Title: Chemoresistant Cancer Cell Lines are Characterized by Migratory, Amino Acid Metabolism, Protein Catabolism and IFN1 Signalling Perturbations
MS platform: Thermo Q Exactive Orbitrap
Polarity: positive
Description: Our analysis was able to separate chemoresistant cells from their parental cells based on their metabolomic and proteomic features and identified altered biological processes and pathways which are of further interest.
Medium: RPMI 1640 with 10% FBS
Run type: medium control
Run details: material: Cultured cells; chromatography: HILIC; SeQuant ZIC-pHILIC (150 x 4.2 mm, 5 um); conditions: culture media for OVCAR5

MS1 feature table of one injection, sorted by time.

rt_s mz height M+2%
364 751.4098 5.4e5 -
366 704.5760 6.3e5 -
367 146.9961 1.2e6 -
367 192.1384 1.2e6 -
367 233.8766 7.0e5 -
367 184.0605 5.7e5 -
368 147.0020 1.8e6 -
368 240.7940 8.6e5 -
368 614.5219 5.2e5 -
368 587.5435 5.0e5 -
370 301.0355 1.4e6 -
370 146.9568 7.3e5 -
370 128.0709 5.0e5 -
371 144.9732 2.5e6 -
371 373.0617 5.9e5 -
372 233.9338 6.1e5 -
374 357.0879 3.2e6 -
374 144.9581 1.6e6 -
374 324.8058 6.9e5 -
374 341.3053 4.9e5 -
374 233.9548 4.8e5 -
375 146.0813 6.1e5 -
375 186.1239 5.5e5 -
375 424.7416 5.4e5 -
376 144.9659 2.2e6 -
376 91.0544 7.2e5 -
376 340.2382 4.9e5 -
377 416.7791 2.5e6 -
380 751.4065 5.1e5 -
380 392.2872 5.0e5 -
381 239.1276 5.6e5 -
382 168.0689 9.9e5 -
382 316.2846 4.8e5 -
383 145.0053 1.6e6 -
384 181.1083 5.0e5 -
384 212.1057 5.0e5 -
385 203.1642 2.5e6 -
385 279.1591 7.6e5 -
385 263.0959 7.1e5 -
386 279.0911 5.8e5 -
386 123.0599 5.2e5 -
387 146.9682 1.1e6 -
387 359.3156 5.4e5 -
388 587.4891 1.8e6 -
388 144.9568 7.3e5 -
388 376.7476 6.8e5 -
388 559.4571 5.3e5 -
389 242.7923 9.4e5 -
389 235.9378 7.0e5 -
389 247.1280 6.9e5 -
389 422.7440 6.8e5 -
389 459.6863 5.2e5 -
390 250.0510 5.8e5 -
391 288.2532 2.0e6 -
391 144.9603 1.9e6 -
391 146.9576 7.9e5 -
391 287.8150 5.7e5 -
391 217.0334 5.1e5 -
393 374.7482 1.9e6 -
393 145.0301 9.8e5 -
393 294.1547 5.8e5 -
393 353.2068 5.7e5 -
393 340.2812 5.1e5 -
394 585.4884 9.3e5 -
394 678.5766 5.0e5 -
394 212.0845 4.8e5 -
395 241.1546 7.2e5 -
395 186.1572 6.3e5 -
395 123.0601 4.8e5 -
396 558.4538 1.3e6 -
396 149.1326 9.3e5 -
396 391.0721 4.7e5 -
398 436.2342 7.4e5 -
398 167.1430 2.5e6 -
398 449.2849 7.1e5 -
398 814.6892 5.0e5 -
400 232.1907 9.7e5 -
400 147.0029 5.3e5 -
400 223.0965 5.1e5 -
401 384.2205 5.6e5 -
402 508.7062 1.4e6 -
402 331.2539 6.0e5 -
402 511.6774 5.1e5 -
402 459.6862 4.8e5 -
403 144.9630 1.3e6 -
403 146.9961 7.6e5 -
403 316.2844 5.9e5 -
404 400.2438 2.2e6 -
404 171.1490 5.1e5 -
405 146.9628 5.8e5 -
406 409.2927 7.0e5 -
406 260.1857 5.9e5 -
407 546.3544 6.1e5 -
407 413.8080 4.8e5 -
408 383.2173 1.8e6 -
408 461.6841 1.2e6 -
408 463.6822 1.1e6 -
408 336.1804 1.1e6 -
408 144.9667 1.1e6 -
408 259.2200 7.7e5 -
